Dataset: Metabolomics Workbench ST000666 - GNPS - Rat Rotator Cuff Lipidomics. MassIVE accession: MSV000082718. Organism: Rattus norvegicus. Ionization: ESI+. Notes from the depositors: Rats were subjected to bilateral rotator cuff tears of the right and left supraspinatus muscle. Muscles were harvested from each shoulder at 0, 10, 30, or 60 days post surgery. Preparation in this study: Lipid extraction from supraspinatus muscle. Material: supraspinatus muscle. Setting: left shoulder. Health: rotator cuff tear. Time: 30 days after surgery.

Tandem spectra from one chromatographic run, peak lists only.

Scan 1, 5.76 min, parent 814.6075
# Major, above 25% of base peak
756.555
# Minor, below 25%
184.073, 627.535, 629.540, 778.536, 812.533, 814.608

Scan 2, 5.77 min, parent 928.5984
# Major, above 25% of base peak
184.073, 651.535, 830.573
# Minor, below 25%
341.307, 502.329, 520.338, 550.328, 647.506, 868.525, 911.562

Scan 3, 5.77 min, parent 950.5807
# Major, above 25% of base peak
756.556, 950.585
# Minor, below 25%
184.073, 651.536, 830.571, 911.567, 928.540

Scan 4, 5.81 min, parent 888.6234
# Major, above 25% of base peak
628.539, 830.573
# Minor, below 25%
184.073, 341.306, 342.309, 627.535, 651.536, 669.487, 793.480, 836.544, 852.553

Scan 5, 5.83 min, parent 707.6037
# Major, above 25% of base peak
627.536
# Minor, below 25%
184.073, 185.077, 186.078, 187.082, 203.180, 267.270, 341.307, 395.320, 625.568

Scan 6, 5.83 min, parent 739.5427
# Major, above 25% of base peak
598.493
# Minor, below 25%
184.074, 185.078, 186.079, 311.259, 312.263, 341.306, 597.490, 627.537, 707.587

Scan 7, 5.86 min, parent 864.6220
# Major, above 25% of base peak
806.571
# Minor, below 25%
184.074, 185.076, 604.540, 807.573, 864.623

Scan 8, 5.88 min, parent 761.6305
# Major, above 25% of base peak
184.074, 744.556
# Minor, below 25%
703.575

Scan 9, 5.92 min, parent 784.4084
# Major, above 25% of base peak
184.074, 185.076
# Minor, below 25%
86.098, 125.000, 186.078, 521.342, 706.539, 782.096

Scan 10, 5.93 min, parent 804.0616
# Major, above 25% of base peak
745.558, 785.580
# Minor, below 25%
184.074, 185.077, 186.079, 744.552

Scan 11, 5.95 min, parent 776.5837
# Major, above 25% of base peak
184.074, 746.561, 776.581
# Minor, below 25%
185.078, 186.079, 369.353, 591.536, 604.535, 635.503, 718.537, 745.562, 746.497

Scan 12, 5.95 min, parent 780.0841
# Major, above 25% of base peak
184.073, 746.562, 776.580
# Minor, below 25%
591.532, 604.540, 635.502, 718.540, 733.413, 745.558, 776.457

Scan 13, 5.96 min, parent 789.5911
# Major, above 25% of base peak
604.538, 648.507
# Minor, below 25%
184.073, 603.534, 647.504, 718.539, 731.543, 746.561, 776.581, 779.541, 780.552, 787.042

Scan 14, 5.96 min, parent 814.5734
# Major, above 25% of base peak
627.535, 756.554
# Minor, below 25%
184.074, 341.306, 628.538, 629.542, 673.519, 812.546

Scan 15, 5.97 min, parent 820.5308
# Major, above 25% of base peak
184.073, 756.552, 818.569
# Minor, below 25%
162.957, 185.075, 385.273, 627.533, 628.535, 629.547, 673.519, 760.578, 761.457, 812.547, 814.553, 814.603, 815.951

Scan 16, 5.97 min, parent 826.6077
# Major, above 25% of base peak
768.554, 826.597
# Minor, below 25%
184.073, 341.306, 599.505, 627.533, 641.549, 756.554, 761.452, 818.569, 820.547

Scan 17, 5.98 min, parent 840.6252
# Major, above 25% of base peak
782.569, 840.613
# Minor, below 25%
184.074, 653.551, 654.554, 655.558, 768.557, 780.095, 826.592

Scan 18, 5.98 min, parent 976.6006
# Major, above 25% of base peak
782.570
# Minor, below 25%
184.073, 655.556, 976.600

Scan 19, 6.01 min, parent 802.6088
# Major, above 25% of base peak
623.504, 744.555
# Minor, below 25%
184.073, 337.275, 706.541, 759.429, 764.529, 802.602

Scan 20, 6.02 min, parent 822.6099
# Major, above 25% of base peak
623.503, 744.554, 764.525
# Minor, below 25%
59.063, 184.073, 337.274, 385.274, 526.293, 763.457, 802.476, 802.534, 802.602, 819.980

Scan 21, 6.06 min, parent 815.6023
# Major, above 25% of base peak
184.073, 630.553, 674.523, 794.571, 797.577
# Minor, below 25%
185.077, 629.551, 673.517, 757.560, 796.575, 806.572, 812.997

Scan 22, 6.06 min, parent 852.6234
# Major, above 25% of base peak
653.549, 838.561
# Minor, below 25%
184.073, 667.562, 780.566, 794.569, 815.579, 852.616

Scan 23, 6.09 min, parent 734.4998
# Major, above 25% of base peak
184.074, 185.077
# Minor, below 25%
86.098, 125.000, 186.078, 705.593, 732.241

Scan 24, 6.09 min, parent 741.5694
# Major, above 25% of base peak
600.507
# Minor, below 25%
184.074, 185.077, 599.505, 734.563

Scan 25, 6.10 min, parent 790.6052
# Major, above 25% of base peak
649.519, 732.555
# Minor, below 25%
184.074, 571.470, 605.543, 647.470, 695.462, 754.537, 788.050

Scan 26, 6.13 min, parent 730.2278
# Major, above 25% of base peak
184.075, 717.592
# Minor, below 25%
588.507, 589.511, 699.583

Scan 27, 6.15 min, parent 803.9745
# Major, above 25% of base peak
184.074, 733.555
# Minor, below 25%
185.077, 618.553, 662.518, 732.556, 782.569, 783.569

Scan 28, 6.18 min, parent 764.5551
# Major, above 25% of base peak
623.504
# Minor, below 25%
184.074, 579.535, 758.570

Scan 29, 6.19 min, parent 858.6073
# Major, above 25% of base peak
623.504, 629.551, 764.529, 814.562, 858.599
# Minor, below 25%
184.074, 376.287, 579.538, 627.584, 673.520, 811.978, 814.650

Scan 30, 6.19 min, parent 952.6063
# Major, above 25% of base peak
629.551, 758.571
# Minor, below 25%
184.074, 623.502, 673.513, 764.515, 764.555, 814.566, 858.534, 858.598, 952.601

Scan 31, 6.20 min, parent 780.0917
# Major, above 25% of base peak
184.072, 759.569
# Minor, below 25%
146.980, 185.075, 721.448, 721.485, 758.540, 758.564, 758.593, 759.598, 760.576, 760.604

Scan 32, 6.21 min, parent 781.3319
# Major, above 25% of base peak
184.072, 598.488, 721.484, 722.483, 758.573, 759.573
# Minor, below 25%
146.980, 185.072, 478.269, 478.330, 502.319, 575.499, 576.514, 597.477, 597.494, 597.528, 598.510, 638.528, 638.539, 721.440, 721.513, 722.446, 722.533, 758.619, 760.555, 760.582, 779.061, 779.569

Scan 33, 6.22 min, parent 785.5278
# Major, above 25% of base peak
184.073, 185.076
# Minor, below 25%
186.077, 187.080, 782.567, 783.094

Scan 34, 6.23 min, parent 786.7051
# Major, above 25% of base peak
184.072, 185.075, 186.077
# Minor, below 25%
187.080, 645.482, 784.578

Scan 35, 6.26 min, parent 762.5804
# Major, above 25% of base peak
762.583
# Minor, below 25%
184.073, 185.076, 186.078, 187.080, 549.487, 690.518, 760.177

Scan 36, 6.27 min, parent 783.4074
# Major, above 25% of base peak
184.073
# Minor, below 25%
86.098, 125.000, 185.076, 497.343, 762.583, 781.097

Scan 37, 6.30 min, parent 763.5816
# Major, above 25% of base peak
184.073, 760.576, 763.584
# Minor, below 25%
185.076, 186.077, 187.079, 622.492, 720.466, 759.574

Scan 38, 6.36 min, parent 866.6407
# Major, above 25% of base peak
808.586, 811.596
# Minor, below 25%
184.073, 185.075, 186.077, 681.579, 806.037, 810.591, 866.634

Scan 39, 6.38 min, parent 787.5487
# Major, above 25% of base peak
184.073, 185.076, 748.571
# Minor, below 25%
186.078, 187.081, 359.259, 361.274, 388.263, 607.506, 785.101

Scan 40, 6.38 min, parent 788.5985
# Major, above 25% of base peak
184.073, 788.598
# Minor, below 25%
185.076, 186.078, 187.080, 603.539, 647.503, 785.113, 786.099, 786.595

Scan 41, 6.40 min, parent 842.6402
# Major, above 25% of base peak
784.585
# Minor, below 25%
184.073, 655.566, 656.568, 657.574, 782.567, 820.585, 840.575, 842.634

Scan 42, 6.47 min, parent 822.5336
# Major, above 25% of base peak
184.074, 808.587
# Minor, below 25%
185.077, 186.078, 522.356, 625.519, 763.465, 819.995, 822.530

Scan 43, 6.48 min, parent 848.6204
# Major, above 25% of base peak
184.074, 834.603
# Minor, below 25%
548.375, 790.578, 848.615

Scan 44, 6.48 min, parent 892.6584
# Major, above 25% of base peak
834.602
# Minor, below 25%
184.074, 549.544, 550.548, 790.576, 848.610, 874.657, 892.651

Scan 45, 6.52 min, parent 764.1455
# Major, above 25% of base peak
601.518, 613.520, 754.569
# Minor, below 25%
184.073, 327.290, 570.526, 571.528, 599.506, 611.597, 623.509, 694.493, 694.520, 695.517, 695.573

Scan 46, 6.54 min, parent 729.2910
# Major, above 25% of base peak
563.504, 607.508, 704.557
# Minor, below 25%
184.073, 185.074, 279.268, 702.327, 704.519

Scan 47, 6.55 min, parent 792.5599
# Major, above 25% of base peak
184.074, 651.534, 734.571
# Minor, below 25%
365.305, 480.347, 526.330, 552.346, 729.479, 753.560, 762.584, 788.570, 790.081

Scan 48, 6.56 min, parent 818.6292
# Major, above 25% of base peak
184.073, 816.592
# Minor, below 25%
185.076, 631.570, 633.577, 635.502, 675.537, 677.543, 758.576, 759.493, 760.582, 810.600

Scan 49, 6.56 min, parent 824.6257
# Major, above 25% of base peak
184.073, 766.576, 816.590, 818.604
# Minor, below 25%
185.075, 625.518, 631.575, 675.542, 677.548, 758.582, 759.494, 760.587, 810.600, 816.011, 817.594

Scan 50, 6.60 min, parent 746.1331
# Major, above 25% of base peak
184.072, 311.257, 674.509
# Minor, below 25%
185.075, 186.076, 266.280, 279.266, 285.242, 313.276, 364.259, 434.267, 478.325, 508.283, 533.492, 580.493, 602.521, 604.529, 734.565, 735.575

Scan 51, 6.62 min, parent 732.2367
# Major, above 25% of base peak
184.074, 589.520, 730.540
# Minor, below 25%
185.076, 361.276, 364.261, 583.504, 590.520, 591.529, 706.523, 724.528, 728.208
